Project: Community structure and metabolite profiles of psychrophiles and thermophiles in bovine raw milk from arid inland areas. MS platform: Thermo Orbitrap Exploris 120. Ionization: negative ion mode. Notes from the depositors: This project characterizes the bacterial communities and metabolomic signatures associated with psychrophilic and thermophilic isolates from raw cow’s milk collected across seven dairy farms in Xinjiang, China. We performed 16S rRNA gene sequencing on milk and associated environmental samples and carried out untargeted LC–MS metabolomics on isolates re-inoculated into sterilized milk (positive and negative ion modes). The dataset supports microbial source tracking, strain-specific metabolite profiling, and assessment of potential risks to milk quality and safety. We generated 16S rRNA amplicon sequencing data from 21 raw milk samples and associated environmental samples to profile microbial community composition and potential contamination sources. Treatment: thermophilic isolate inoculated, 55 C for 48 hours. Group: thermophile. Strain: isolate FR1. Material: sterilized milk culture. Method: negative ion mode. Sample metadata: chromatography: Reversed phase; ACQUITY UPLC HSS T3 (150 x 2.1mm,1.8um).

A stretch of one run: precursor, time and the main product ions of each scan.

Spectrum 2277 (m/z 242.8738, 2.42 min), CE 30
{(242.8735 | 999), (227.1737 | 184), (134.1058 | 185), (73.8952 | 190), (66.9099 | 207)}

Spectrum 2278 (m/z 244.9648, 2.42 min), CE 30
{(216.9689 | 999), (214.4195 | 709), (211.1803 | 719), (75.3952 | 707), (63.5168 | 781), (58.5817 | 727)}

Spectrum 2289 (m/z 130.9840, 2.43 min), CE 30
{(110.0948 | 247), (102.9894 | 999), (90.0720 | 275), (86.9941 | 313)}

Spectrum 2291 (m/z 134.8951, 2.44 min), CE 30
{(134.8951 | 999), (75.9837 | 15), (42.9415 | 14)}

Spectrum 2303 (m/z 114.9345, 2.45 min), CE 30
{(114.9348 | 999), (102.9891 | 92), (70.8979 | 80)}

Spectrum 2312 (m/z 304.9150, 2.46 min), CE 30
{(174.9569 | 999), (163.0188 | 322), (101.2233 | 307), (56.9291 | 315), (56.3435 | 380)}

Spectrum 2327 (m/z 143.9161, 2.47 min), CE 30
{(143.9162 | 294), (103.0631 | 81), (99.9261 | 999)}

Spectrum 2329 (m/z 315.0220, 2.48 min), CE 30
{(149.7873 | 999), (138.5104 | 910), (75.5223 | 949)}

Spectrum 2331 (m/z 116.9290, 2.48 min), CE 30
{(116.9290 | 999), (99.9261 | 20), (73.0298 | 17)}

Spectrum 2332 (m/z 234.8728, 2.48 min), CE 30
{(234.8734 | 999), (156.0460 | 275), (110.9606 | 295), (74.0792 | 236)}

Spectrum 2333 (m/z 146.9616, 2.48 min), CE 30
{(139.5630 | 316), (118.9672 | 999), (53.1304 | 307), (49.7490 | 295), (44.9984 | 583), (44.3786 | 283)}

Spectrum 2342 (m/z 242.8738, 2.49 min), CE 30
{(242.8745 | 999), (209.1357 | 327), (155.6243 | 273), (96.4272 | 256), (74.5965 | 300), (67.8363 | 278), (51.7353 | 279)}

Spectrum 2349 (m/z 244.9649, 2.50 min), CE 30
{(106.0651 | 999), (85.8575 | 976), (81.1727 | 827), (78.8120 | 890), (51.6130 | 949), (50.9337 | 981)}

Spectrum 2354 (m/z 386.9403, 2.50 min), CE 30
{(273.6448 | 497), (208.4305 | 517), (158.9794 | 999), (90.1526 | 442), (59.8622 | 487), (52.2758 | 459)}

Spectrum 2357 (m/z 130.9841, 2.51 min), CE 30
{(102.9891 | 999), (84.4106 | 292), (81.2569 | 238), (70.6337 | 254), (44.8367 | 253)}

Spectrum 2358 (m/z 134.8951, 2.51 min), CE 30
{(134.8952 | 999), (94.0005 | 59)}

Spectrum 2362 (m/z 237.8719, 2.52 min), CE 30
{(237.8725 | 999), (204.4757 | 262), (193.8186 | 228), (133.9141 | 213), (92.8534 | 245), (81.1829 | 275), (60.6853 | 201), (52.3105 | 242)}

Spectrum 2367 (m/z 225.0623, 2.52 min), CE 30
{(105.9457 | 999)}

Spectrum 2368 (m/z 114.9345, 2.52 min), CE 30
{(114.9344 | 999), (102.9895 | 151), (92.0365 | 92), (69.9390 | 99)}

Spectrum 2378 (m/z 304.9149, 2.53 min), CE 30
{(257.3052 | 261), (250.6850 | 220), (174.9573 | 999), (172.7508 | 210), (170.8287 | 242), (162.4083 | 293), (109.7653 | 261)}

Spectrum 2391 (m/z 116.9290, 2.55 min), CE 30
{(116.9290 | 999), (99.9262 | 20), (73.0297 | 16)}

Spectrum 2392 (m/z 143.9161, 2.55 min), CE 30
{(143.9166 | 174), (99.9262 | 999), (94.2885 | 70), (44.8442 | 75)}

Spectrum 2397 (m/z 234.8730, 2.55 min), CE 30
{(234.8723 | 999), (136.4214 | 194), (100.0862 | 190)}

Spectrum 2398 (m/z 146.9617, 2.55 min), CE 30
{(118.9669 | 999), (102.9337 | 579), (97.7565 | 507), (66.2586 | 459), (60.8754 | 423), (44.9985 | 778)}

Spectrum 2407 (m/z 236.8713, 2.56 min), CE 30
{(236.8717 | 999), (139.8684 | 300), (134.1635 | 242), (129.1203 | 250), (86.9958 | 265), (81.0983 | 279), (80.0951 | 263)}

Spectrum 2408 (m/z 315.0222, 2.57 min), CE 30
{(309.7391 | 849), (285.6951 | 838), (256.7289 | 800), (252.3044 | 910), (249.7434 | 735), (234.1760 | 807), (216.9835 | 999), (204.9414 | 862), (201.9943 | 864), (178.8493 | 950), (174.9413 | 790), (172.1013 | 944), (164.0195 | 875), (133.1458 | 920), (132.8951 | 771), (128.1284 | 858), (121.8401 | 753), (106.0076 | 730), (105.0838 | 853), (100.0787 | 934), (90.9655 | 784), (81.0279 | 846), (78.9230 | 911), (73.9974 | 857), (66.9959 | 822), (65.0382 | 857), (64.9482 | 959), (62.9986 | 912), (55.9694 | 876), (55.0140 | 719), (54.9284 | 757), (54.0836 | 713), (54.0075 | 816), (53.0776 | 865), (51.0643 | 728)}

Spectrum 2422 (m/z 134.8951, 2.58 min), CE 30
{(134.8952 | 999), (71.7450 | 76), (45.0033 | 65)}

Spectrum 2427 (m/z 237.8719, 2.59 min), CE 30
{(237.8709 | 999), (183.7518 | 215), (157.9358 | 190), (96.8329 | 221), (86.8345 | 206)}

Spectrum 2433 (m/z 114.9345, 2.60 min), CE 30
{(114.9345 | 999), (102.9893 | 173), (44.9986 | 107)}

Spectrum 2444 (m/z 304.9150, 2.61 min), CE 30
{(174.9571 | 999), (146.9618 | 342), (137.3782 | 273), (126.7687 | 274), (102.4070 | 251), (93.1737 | 276), (66.9134 | 270), (64.1842 | 281)}
